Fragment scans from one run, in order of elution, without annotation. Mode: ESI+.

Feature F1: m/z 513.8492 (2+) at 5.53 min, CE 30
peak_mz:
109.1012; 121.1015; 123.1167; 133.0857; 135.1171; 177.1129; 309.2784; 310.2826; 342.3076; 569.3078; 613.3441; 701.3923; 702.3906; 745.4122; 746.4202; 789.5448; 833.5600; 874.6533; 877.5856; 1005.6307; 1009.6741; 1010.6659
I(rel):
4; 4; 3; 14; 3; 3; 100; 12; 2; 3; 4; 62; 15; 29; 10; 3; 3; 2; 4; 15; 11; 6

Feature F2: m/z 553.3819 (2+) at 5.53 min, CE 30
peak_mz:
129.0547; 131.0707; 133.0859; 155.0700; 175.0967; 177.1117; 199.0970; 309.2786; 310.2815; 311.2921; 441.2105; 496.2643; 497.2703
I(rel):
2; 2; 26; 7; 2; 9; 3; 100; 13; 2; 4; 3; 8

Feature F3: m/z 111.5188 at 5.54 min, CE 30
peak_mz:
42.0338; 69.9936; 70.9916; 78.9989; 79.9966; 83.9967; 84.9943; 88.0042; 89.0018; 91.0087; 92.0056; 93.0020; 97.0093; 97.9998; 98.0071; 98.9974; 100.0138
I(rel):
29; 13; 5; 100; 39; 35; 14; 70; 23; 13; 3; 6; 3; 10; 2; 4; 11

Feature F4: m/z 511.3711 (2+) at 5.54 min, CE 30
peak_mz:
109.1012; 111.1173; 121.1012; 131.0704; 133.0859; 134.0898; 135.1172; 149.1329; 177.1122; 195.1223; 257.2274; 309.2785; 310.2809; 311.2903; 339.2900; 697.3612; 741.3843; 785.4936; 829.5266; 873.5585; 917.5712; 1005.6379
I(rel):
4; 3; 4; 3; 36; 4; 4; 3; 13; 3; 3; 100; 14; 3; 6; 25; 17; 2; 4; 5; 2; 10

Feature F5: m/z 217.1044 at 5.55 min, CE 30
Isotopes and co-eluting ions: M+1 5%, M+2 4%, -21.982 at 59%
peak_mz:
118.0864; 135.9257; 217.1043
I(rel):
1; 3; 100

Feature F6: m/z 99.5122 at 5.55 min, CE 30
peak_mz:
44.0516; 58.0289; 69.0337; 82.0646
I(rel):
27; 100; 64; 42

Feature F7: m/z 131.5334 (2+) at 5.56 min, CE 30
peak_mz:
69.9935; 78.9989; 86.0963; 88.0042; 90.5068; 91.0087; 91.5045; 99.5121; 100.0139; 100.5097; 111.0201; 111.5217; 112.0178; 115.9640; 131.5333; 133.9747; 138.9801
I(rel):
4; 13; 31; 13; 88; 6; 10; 67; 4; 8; 100; 9; 12; 4; 10; 3; 4

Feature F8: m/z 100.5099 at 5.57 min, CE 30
peak_mz:
59.0603; 60.0444
I(rel):
100; 11

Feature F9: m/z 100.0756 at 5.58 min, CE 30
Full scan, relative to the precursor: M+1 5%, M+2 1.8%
peak_mz:
59.0603; 100.0756
I(rel):
3; 100

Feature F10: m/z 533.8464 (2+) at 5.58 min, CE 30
peak_mz:
121.1007; 133.0861; 195.0030; 226.9355; 309.2348; 309.2789; 309.3239; 310.2819; 349.1836; 521.2560; 609.3088; 683.4771; 741.3862; 742.3888; 785.4085; 786.4240; 829.5225; 873.5544; 874.5638; 917.5861; 1049.6605; 1050.6503
I(rel):
6; 16; 7; 6; 5; 100; 6; 16; 4; 4; 4; 4; 74; 19; 32; 9; 8; 11; 5; 11; 16; 6

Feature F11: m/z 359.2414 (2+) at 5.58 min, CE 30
peak_mz:
81.0701; 83.0861; 95.0856; 102.1939; 103.2676; 115.9637; 117.9594; 121.1010; 135.2222; 137.0313; 158.9856; 161.9084; 162.9436; 260.0584; 317.8125; 318.8178; 334.8900; 359.2405
I(rel):
1; 2; 2; 1; 1; 3; 12; 2; 1; 1; 3; 1; 1; 1; 2; 1; 1; 100

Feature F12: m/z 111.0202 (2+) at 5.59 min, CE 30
peak_mz:
69.9936; 78.9989; 79.9965; 83.9967; 88.0042; 89.0018; 90.5069; 91.0090; 91.5045; 97.9995; 99.5121; 100.0139; 100.5097; 111.0201; 115.9639; 131.5333; 133.9745; 138.9800
I(rel):
7; 41; 4; 14; 24; 2; 100; 6; 8; 3; 57; 3; 4; 56; 11; 5; 6; 8

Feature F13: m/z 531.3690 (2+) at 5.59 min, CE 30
peak_mz:
111.0443; 121.1014; 131.0702; 133.0860; 135.1173; 137.0601; 155.0705; 173.0813; 177.1122; 265.2534; 283.1765; 309.2787; 310.2819; 523.9204; 719.8798; 986.9132
I(rel):
3; 5; 5; 30; 4; 2; 7; 2; 7; 2; 3; 100; 15; 2; 2; 2

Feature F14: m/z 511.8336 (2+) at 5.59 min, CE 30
peak_mz:
109.1014; 121.1015; 133.0858; 135.1168; 177.1125; 204.0860; 258.2289; 309.2786; 310.2823; 339.2885; 697.3618; 698.3634; 741.3848; 742.3925; 785.5067; 829.5287; 830.5289; 873.5563; 874.5668; 917.5851; 1005.6329; 1006.6341
I(rel):
7; 6; 32; 5; 8; 4; 4; 100; 18; 10; 60; 14; 37; 8; 7; 10; 5; 8; 3; 3; 22; 10

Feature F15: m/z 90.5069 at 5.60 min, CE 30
peak_mz:
44.0495; 58.0859; 88.0044
I(rel):
100; 3; 5

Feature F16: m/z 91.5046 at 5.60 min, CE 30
peak_mz:
45.0528; 55.4829; 63.3482; 83.1917
I(rel):
100; 43; 45; 51

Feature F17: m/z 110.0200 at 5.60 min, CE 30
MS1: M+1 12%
peak_mz:
42.0338; 68.9934; 69.9937; 77.9987; 78.9989; 82.9966; 83.9968; 87.0040; 88.0042; 89.0083; 90.0081; 97.0094; 98.0136; 99.0136; 110.0200
I(rel):
28; 11; 5; 77; 51; 5; 6; 44; 69; 33; 9; 5; 13; 4; 100

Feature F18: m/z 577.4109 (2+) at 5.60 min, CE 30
peak_mz:
121.1013; 123.1172; 124.0067; 133.0859; 135.1170; 149.1328; 175.0969; 177.1117; 265.0449; 265.2516; 307.2626; 308.2673; 309.2788; 310.2816; 321.2778; 334.2416; 335.2448; 348.2586; 352.2514; 353.2553; 559.4545; 829.4382
I(rel):
5; 4; 7; 37; 4; 4; 3; 9; 10; 4; 3; 5; 100; 16; 3; 23; 15; 3; 23; 14; 8; 3

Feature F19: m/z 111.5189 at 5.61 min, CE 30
peak_mz:
42.0338; 69.9936; 70.9917; 78.9989; 79.9966; 83.9967; 84.9944; 88.0042; 89.0019; 91.0086; 92.0061; 93.0020; 97.0093; 97.9998; 98.9974; 100.0140
I(rel):
30; 12; 6; 100; 43; 32; 13; 60; 24; 11; 3; 6; 3; 9; 2; 8

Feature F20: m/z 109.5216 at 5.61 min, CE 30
peak_mz:
42.0338; 68.9934; 77.0011; 77.9987; 82.9965; 86.0063; 87.0040; 89.0083; 90.0084; 98.0136; 99.0135
I(rel):
21; 14; 5; 100; 7; 4; 68; 48; 6; 22; 3

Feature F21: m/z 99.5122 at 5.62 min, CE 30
peak_mz:
58.0292; 69.0336; 72.0443
I(rel):
78; 100; 52

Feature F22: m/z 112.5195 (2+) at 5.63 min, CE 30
peak_mz:
70.9914; 79.9966; 80.4974; 80.9953; 84.9945; 89.0019; 89.5029; 90.0007; 91.5046; 92.0059; 92.5033; 98.9973; 100.5099; 101.0110; 101.5087; 112.5192; 117.9594; 132.5311; 135.9702; 140.9753; 158.9863
I(rel):
7; 47; 3; 6; 14; 33; 3; 6; 100; 12; 15; 3; 65; 8; 10; 10; 14; 7; 7; 8; 2

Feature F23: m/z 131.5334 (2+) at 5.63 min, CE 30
peak_mz:
69.9935; 78.9989; 86.0964; 88.0042; 90.5069; 91.0088; 91.5046; 99.5121; 100.0140; 100.5098; 111.0201; 111.5218; 112.0178; 115.9640; 131.5334; 133.9744; 138.9799
I(rel):
3; 12; 32; 12; 80; 5; 9; 63; 4; 7; 100; 8; 11; 4; 11; 3; 3

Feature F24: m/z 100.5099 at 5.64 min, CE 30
peak_mz:
59.0604; 60.0445
I(rel):
100; 13

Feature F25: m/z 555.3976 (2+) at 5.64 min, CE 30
peak_mz:
121.1011; 131.0701; 133.0859; 135.1169; 177.1117; 309.2787; 310.2826; 313.2731; 785.4240
I(rel):
3; 4; 35; 3; 11; 100; 17; 7; 3

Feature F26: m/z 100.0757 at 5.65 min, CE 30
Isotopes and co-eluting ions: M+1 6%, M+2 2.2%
peak_mz:
59.0604; 100.0756
I(rel):
2; 100

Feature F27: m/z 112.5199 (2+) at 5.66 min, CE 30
peak_mz:
70.9913; 79.9967; 80.4976; 80.9954; 84.9945; 89.0019; 89.5027; 90.0007; 91.5046; 92.0057; 92.5033; 98.9978; 100.5099; 101.0109; 101.5086; 112.5190; 117.9595; 132.5313; 135.9699; 140.9754; 141.9827; 158.9861
I(rel):
5; 49; 3; 7; 10; 36; 2; 5; 100; 11; 15; 3; 73; 9; 10; 11; 14; 8; 8; 9; 2; 2

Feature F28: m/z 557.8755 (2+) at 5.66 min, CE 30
peak_mz:
121.1014; 133.0861; 177.1117; 298.1727; 309.2789; 310.2815; 393.2116; 569.3099; 613.3409; 657.3679; 701.3975; 789.2607; 789.4438; 790.4463; 833.4639; 834.4771; 877.5812; 921.6091; 922.6138; 965.6382; 1093.6824; 1097.7167
I(rel):
4; 16; 6; 4; 100; 14; 3; 3; 5; 6; 4; 4; 92; 25; 31; 9; 5; 7; 5; 8; 4; 8

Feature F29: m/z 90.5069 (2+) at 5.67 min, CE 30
peak_mz:
44.0495; 54.7186; 134.8910; 160.1854
I(rel):
100; 3; 3; 4

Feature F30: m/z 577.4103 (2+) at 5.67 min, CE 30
peak_mz:
121.1015; 123.1169; 124.0065; 133.0859; 135.1172; 137.1328; 177.1114; 264.2710; 265.0455; 265.2527; 309.2787; 310.2810; 313.2734; 334.2408; 335.2439; 348.2555; 349.2585; 352.2512; 353.2551; 559.4563; 577.4081; 829.4464
I(rel):
6; 9; 9; 41; 7; 5; 10; 5; 16; 7; 100; 13; 6; 30; 22; 4; 4; 29; 24; 10; 5; 5

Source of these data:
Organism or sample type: Lacticaseibacillus casei
MS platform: Thermo Orbitrap Exploris 120
Sample: treatment: hydrogen peroxide oxidative stress; dose: 1.5 mM; method: positive ion mode, reversed phase; material: bacterial cells; medium: MRS; time: 2 hours; genotype: evolved strain
Dataset: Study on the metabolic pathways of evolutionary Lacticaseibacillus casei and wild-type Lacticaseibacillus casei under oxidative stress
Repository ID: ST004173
